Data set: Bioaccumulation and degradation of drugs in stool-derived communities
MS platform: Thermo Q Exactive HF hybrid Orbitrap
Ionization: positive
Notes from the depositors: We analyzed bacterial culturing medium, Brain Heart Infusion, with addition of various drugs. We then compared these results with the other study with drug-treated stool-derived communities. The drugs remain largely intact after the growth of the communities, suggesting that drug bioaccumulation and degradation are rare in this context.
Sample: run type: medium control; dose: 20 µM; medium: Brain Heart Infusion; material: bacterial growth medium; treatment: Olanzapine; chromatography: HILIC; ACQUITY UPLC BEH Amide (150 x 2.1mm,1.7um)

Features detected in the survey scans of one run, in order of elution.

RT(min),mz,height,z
2.57,552.2155,9.6e5,-
2.57,445.1929,9.4e5,1
2.57,274.1762,8.7e5,-
2.57,518.2459,8.6e5,-
2.57,431.1882,8.2e5,-
2.57,68.0500,7.2e5,-
2.57,126.0220,7.0e5,-
2.57,153.0659,7.0e5,-
2.57,289.0771,7.0e5,-
2.57,536.2691,6.6e5,-
2.57,405.2125,6.4e5,-
2.57,173.0922,6.4e5,-
2.57,197.0534,6.2e5,-
2.57,348.1592,6.1e5,-
2.57,418.1456,5.8e5,-
2.57,434.2458,5.6e5,-
2.57,318.1484,5.5e5,-
2.57,383.2289,5.2e5,-
2.57,429.1979,5.2e5,-
2.57,358.1973,5.2e5,-
2.57,244.0929,5.1e5,-
2.57,324.0595,4.8e5,-
2.57,546.2595,4.8e5,-
2.57,648.2649,4.5e5,-
2.57,375.1874,4.4e5,-
2.57,393.2106,4.4e5,-
2.57,440.1276,3.5e5,-
2.57,288.1067,4.4e6,-
2.57,316.1366,2.1e6,1
2.57,101.0600,1.8e6,-
2.57,277.0895,1.5e6,-
2.57,274.0910,1.5e6,-
2.57,327.1163,1.4e6,-
2.57,244.0792,6.0e5,-
2.57,650.3121,5.1e5,-
2.57,273.0880,4.4e5,-
2.57,344.1452,3.9e5,-
2.58,225.0983,3.6e6,-
2.58,312.1531,2.4e6,-
2.58,229.1184,2.2e6,-
2.58,371.2290,2.2e6,1
2.58,74.0969,1.5e6,-
2.58,365.1798,1.4e6,-
2.58,379.1952,8.7e5,-
2.58,326.1820,8.6e5,-
2.58,381.2112,7.2e5,-
2.58,477.2374,6.7e5,-
2.58,575.3164,5.8e5,-
2.58,647.3881,5.4e5,-
2.58,275.1004,5.2e5,-
2.58,395.1902,4.2e5,-
2.59,252.1092,4.5e6,-
2.59,356.1453,4.0e6,1
2.59,253.1185,3.9e6,1
2.59,706.3746,3.7e6,1
2.59,295.1289,2.7e6,-
2.59,329.1819,2.4e6,-
2.59,148.0968,1.9e6,-
2.59,130.0500,1.7e6,-
2.59,330.1296,1.4e6,-
2.59,354.1647,1.4e6,-
2.59,378.1275,1.4e6,-
2.59,359.2292,1.4e6,-
2.59,557.8187,1.3e6,2
2.59,472.2049,1.3e6,-
2.59,607.3063,1.3e6,1
2.59,325.1484,1.3e6,-
2.59,276.1443,1.2e6,-
2.59,128.0707,1.2e6,-
2.59,236.9982,1.1e6,-
2.59,368.1802,9.9e5,-
2.59,553.3345,9.9e5,1
2.59,452.2486,8.0e5,-
2.59,198.0973,7.8e5,-
2.59,421.2557,7.3e5,-
2.59,281.1132,7.3e5,-
2.59,510.2327,7.3e5,-
2.59,561.2857,7.1e5,-
2.59,324.1554,7.0e5,-
2.59,144.0656,6.6e5,-
2.59,463.2169,5.9e5,-
2.59,353.1804,4.6e5,-
2.59,419.2448,4.5e5,-
2.59,742.3981,4.5e5,-
2.59,329.2184,4.5e5,-
2.59,224.0918,4.4e5,-
2.59,173.1285,4.4e5,-
2.59,208.1810,4.2e5,-
2.59,367.1954,4.1e5,-
2.59,352.1117,3.8e5,-
2.59,382.7086,3.3e5,-
2.60,346.1975,3.1e6,-
2.60,690.3439,2.2e6,1
2.60,728.3056,1.8e6,1
2.60,281.0744,1.8e6,-
2.60,310.1763,1.5e6,-
2.60,330.1662,1.3e6,-
2.60,430.2663,1.1e6,-
2.60,291.1551,1.1e6,-
2.60,479.2977,9.8e5,-
2.60,342.1640,9.0e5,-
2.60,447.2597,8.8e5,-
2.60,174.0873,7.3e5,-
2.60,365.1924,6.8e5,-
2.60,111.5895,6.8e5,-
2.60,417.2342,6.4e5,-
2.60,422.2141,5.3e5,-
2.60,377.1915,5.2e5,-
2.60,380.1816,4.8e5,-
2.60,88.0761,4.8e5,-
2.60,270.1450,4.2e5,-
2.60,160.0968,4.2e5,-
2.60,229.1295,4.1e5,-
2.60,215.0164,3.8e5,-
2.60,296.1970,3.7e5,-
2.60,254.1612,3.3e5,-
2.60,79.0217,4.6e6,-
2.60,320.1817,4.4e6,-
2.60,134.0813,3.8e6,-
2.60,488.2511,3.8e6,1
2.60,207.0799,3.5e6,-
2.60,251.1061,2.6e6,-
2.60,345.2133,1.6e6,-
2.60,102.0552,1.5e6,-
2.60,776.3464,1.1e6,1
2.60,395.2029,1.0e6,-
2.60,293.1134,6.9e5,-
2.60,470.3342,6.8e5,-
2.60,542.2457,6.5e5,-
2.60,429.2347,6.5e5,-
2.60,333.1557,5.9e5,-
2.60,375.2242,5.8e5,-
2.60,557.3297,4.6e5,-
2.60,227.1390,4.4e5,-
2.60,316.1269,3.8e5,-
2.60,456.2567,3.6e5,-
2.60,180.0866,3.5e5,-
2.60,322.1428,3.5e5,-
2.61,129.1024,4.0e6,-
2.61,454.2661,3.5e6,-
2.61,343.1977,2.8e6,1
2.61,603.3139,2.7e6,1
2.61,190.1074,2.1e6,-
2.61,197.0895,2.0e6,-
2.61,391.1976,1.5e6,-
2.61,664.3282,1.3e6,1
2.61,148.0426,1.3e6,-
2.61,157.0972,1.1e6,-
2.61,471.1888,9.9e5,-
2.61,337.1609,9.0e5,-
2.61,366.1651,8.4e5,-
2.61,527.3193,7.4e5,-
2.61,739.4353,6.3e5,-
2.61,184.0717,5.4e5,-
2.61,401.2391,5.3e5,-
2.61,417.1919,4.8e5,-
2.61,231.1704,4.4e5,-
2.61,378.1691,4.3e5,-
2.61,459.2448,4.2e5,-
2.62,127.0503,3.6e6,-
2.62,387.2714,2.9e6,1
2.62,304.1867,2.6e6,-
2.62,351.1764,2.5e6,1
2.62,401.2872,2.5e6,1
2.62,578.2491,2.2e6,1
2.62,302.1711,1.9e6,-
2.62,373.2083,1.4e6,-
2.62,213.1234,1.3e6,-
2.62,594.3242,1.0e6,-
2.62,447.2449,1.0e6,-
2.62,368.2294,8.4e5,-
2.62,413.2394,7.9e5,-
2.62,176.1046,7.1e5,-
2.62,210.0761,7.0e5,-
2.62,435.2452,6.2e5,-
2.62,471.2200,5.7e5,-
2.62,240.1343,5.2e5,-
2.62,399.2238,5.1e5,-
2.62,446.2609,5.0e5,-
2.62,405.1798,4.9e5,-
2.62,284.1608,4.7e5,-
2.62,148.0605,4.0e5,-
2.62,272.1243,3.9e5,-
2.62,431.2501,3.9e5,-
2.62,122.0813,3.5e5,-
2.62,169.0972,4.4e6,-
2.62,283.1274,3.7e6,1
2.62,258.1449,2.6e6,-
2.62,312.1111,2.6e6,1
2.62,385.2194,2.4e6,1
2.62,407.2287,1.8e6,1
2.62,763.9138,1.6e6,2
2.62,506.2983,1.5e6,-
2.62,336.1588,1.3e6,-
2.62,477.2195,1.3e6,-
2.62,761.4363,1.2e6,2
2.62,632.3223,1.1e6,-
2.62,366.1774,1.1e6,-
2.62,152.0707,1.1e6,-
2.62,285.1446,1.1e6,-
2.62,521.2818,1.0e6,-
2.62,355.1976,9.4e5,-
2.62,408.1980,9.4e5,-
2.62,65.2854,9.3e5,-
2.62,409.1819,7.9e5,-
2.62,568.2727,7.8e5,-
2.62,776.4249,7.4e5,2
2.62,513.3032,7.4e5,-
2.62,256.1292,7.0e5,-
2.62,65.2865,6.7e5,-
2.62,112.0997,6.5e5,-
2.62,288.1189,6.0e5,-
2.62,188.1048,5.9e5,-
2.62,314.1347,5.4e5,-
2.62,298.1377,5.0e5,-
2.62,663.3823,4.7e5,-
2.62,821.3856,4.7e5,-
2.62,310.1397,4.5e5,-
2.62,785.4395,4.2e5,-
2.62,774.9036,3.7e5,-
2.62,360.1401,3.5e5,-
2.62,213.0871,3.5e5,-
2.62,469.2077,3.2e5,-
2.63,856.4412,4.1e6,1
2.63,247.1403,2.6e6,-
2.63,520.2979,8.4e5,-
2.63,848.9301,5.6e5,2
2.63,376.1538,5.2e5,-
2.63,351.1652,4.3e5,-
2.63,498.2924,4.2e5,-
2.63,550.3084,3.6e5,-
2.63,253.1122,3.3e5,-
2.64,303.1452,4.1e6,-
2.64,279.1374,3.9e6,-
2.64,277.0854,3.3e6,-
2.64,578.2854,2.6e6,1
2.64,518.2459,1.0e6,-
2.64,321.1851,7.1e5,-
2.64,329.1458,6.8e5,-
2.64,878.4236,6.6e5,-
2.64,280.1295,5.8e5,-
2.64,484.3246,5.4e5,-
2.64,600.2666,5.1e5,-
2.64,171.1128,5.1e5,-
2.64,331.1612,4.8e5,-
2.64,289.1871,4.6e5,-
2.64,534.2594,4.5e5,-
2.64,89.0601,4.0e5,-
2.64,367.1707,3.8e5,-
2.64,280.0906,1.2e6,-
2.64,239.1502,1.0e6,-
2.64,393.2494,1.0e6,-
2.64,171.0764,8.7e5,-
2.64,341.1821,8.0e5,-
2.64,265.1218,7.0e5,-
2.64,340.1980,6.2e5,-
2.64,342.1553,5.3e5,-
2.64,474.2559,5.1e5,-
2.64,465.2017,4.4e5,-
2.64,355.1615,4.4e5,-
2.64,228.0979,4.2e5,-
2.64,444.2090,4.1e5,-
2.64,525.3035,3.8e5,-
2.64,556.3094,3.7e5,-
2.64,475.2399,3.5e5,-
2.64,356.1926,3.4e5,-
2.64,627.3702,3.4e5,-
2.65,237.0904,3.6e6,-
2.65,282.1425,1.8e6,-
2.65,337.6792,1.7e6,2
2.65,504.2463,1.6e6,1
2.65,436.2167,1.5e6,-
2.65,84.0812,1.2e6,-
2.65,198.0735,1.1e6,-
2.65,433.1929,1.0e6,-
2.65,216.0979,9.2e5,-
2.65,74.9268,9.1e5,-
2.65,447.2275,8.0e5,1
2.65,620.3303,6.8e5,-
2.65,65.0394,6.1e5,-
2.65,407.2655,6.1e5,-
2.65,400.1980,5.6e5,-
2.65,114.1028,5.4e5,-
2.65,519.3142,5.3e5,-
2.65,466.2066,4.9e5,-
2.65,507.2122,4.7e5,-
2.65,107.0610,4.7e5,-
2.65,65.0405,4.6e5,-
2.65,74.9282,4.6e5,-
2.65,320.1243,4.2e5,-
2.65,310.6688,3.9e5,2
2.65,712.3078,3.8e5,-
2.65,168.5851,3.8e5,-
2.65,126.0551,3.5e5,-
2.66,276.1555,4.6e6,1
2.66,239.1026,4.4e6,1
2.66,440.2505,4.3e6,1
2.66,112.0759,2.2e6,-
2.66,158.0813,2.1e6,-
2.66,347.1562,1.9e6,-
2.66,133.0739,1.8e6,-
2.66,528.2660,1.7e6,1
2.66,350.1381,1.3e6,-
2.66,559.3215,1.2e6,-
2.66,194.1651,1.2e6,-
2.66,334.1973,1.0e6,-
2.66,254.1864,9.9e5,-
2.66,259.1289,9.1e5,-
2.66,403.2186,6.7e5,-
2.66,805.4199,6.3e5,-
2.66,318.1297,6.1e5,-
2.66,265.0585,5.8e5,-
2.66,320.1928,5.5e5,-
2.66,227.1013,5.4e5,-
2.66,234.1450,5.2e5,-
2.66,177.0885,4.7e5,-
2.66,315.1553,4.4e5,-
2.66,126.0914,3.6e5,-
2.66,269.1242,3.6e5,-
2.66,308.1608,3.3e5,-
2.66,331.1975,4.1e6,1
2.66,400.2190,1.3e6,-
2.66,852.4969,1.0e6,-
2.66,445.2292,7.2e5,-
2.66,300.1663,7.1e5,-
2.66,500.2715,6.1e5,-
2.66,547.2512,5.7e5,-
2.66,215.1026,5.4e5,-
2.66,350.1743,5.1e5,-
2.66,812.4514,4.3e5,-
2.66,773.4293,4.0e5,-
2.67,198.0873,4.7e6,-
2.67,248.1322,4.3e6,-
2.67,619.3274,2.5e6,-
2.67,264.1014,1.9e6,-
2.67,374.1381,1.4e6,-
2.67,91.0523,1.2e6,-
2.67,266.1863,1.1e6,-
2.67,531.2770,1.0e6,-
2.67,164.0918,7.8e5,-
2.67,131.0816,7.7e5,-
2.67,342.2138,7.6e5,-
2.67,475.2524,7.5e5,-
2.67,433.2292,7.2e5,-
2.67,340.1494,7.2e5,-
2.67,412.2189,6.2e5,-
2.67,254.1113,6.0e5,-
2.67,86.0459,4.7e5,-
2.67,183.1128,4.4e5,-
2.67,129.0550,4.3e5,-
2.67,540.2301,4.3e5,-
2.67,111.0443,4.2e5,-
2.67,421.2294,4.1e5,-
2.67,615.3363,4.1e5,-
2.67,69.8116,3.7e5,-
2.68,359.2653,4.5e6,1
2.68,527.2462,3.3e6,-
2.68,281.1132,2.8e6,1
2.68,279.1009,2.6e6,-
2.68,401.2030,1.7e6,-
2.68,458.2610,1.7e6,-
2.68,366.1635,1.5e6,-
2.68,488.2714,9.5e5,-
2.68,201.1234,8.4e5,-
2.68,195.1128,8.3e5,-
2.68,412.1825,7.7e5,-
2.68,275.1238,7.5e5,-
2.68,423.2347,5.8e5,-
2.68,388.2074,5.7e5,-
2.68,86.0443,5.3e5,-
2.68,182.9852,5.2e5,-
2.68,590.3019,5.1e5,-
2.68,266.1598,5.0e5,-
2.68,110.0603,4.0e5,-
2.68,543.3147,3.9e5,-
2.68,293.1610,3.7e5,-
2.68,373.2810,3.9e6,1
2.68,157.0608,2.3e6,-
2.68,465.2820,2.0e6,-
2.68,562.2537,1.8e6,1
2.68,546.2765,1.6e6,-
2.68,230.1136,1.6e6,-
2.68,262.1286,1.5e6,-
2.68,310.1672,1.3e6,-
2.68,133.0608,1.3e6,-
2.68,527.2814,1.2e6,-
2.68,333.1404,1.1e6,-
2.68,314.1710,8.6e5,-
2.68,370.2085,7.5e5,-
2.68,491.2824,6.2e5,-
2.68,464.2142,6.1e5,-
2.68,767.3575,5.8e5,-
2.68,242.1136,5.3e5,-
2.68,591.3359,4.9e5,-
2.68,509.2447,4.6e5,-
2.68,511.2878,4.1e5,-
2.68,308.1274,4.0e5,-
2.68,498.3400,4.0e5,-
2.68,465.2184,3.7e5,-
2.68,353.1804,3.3e5,-
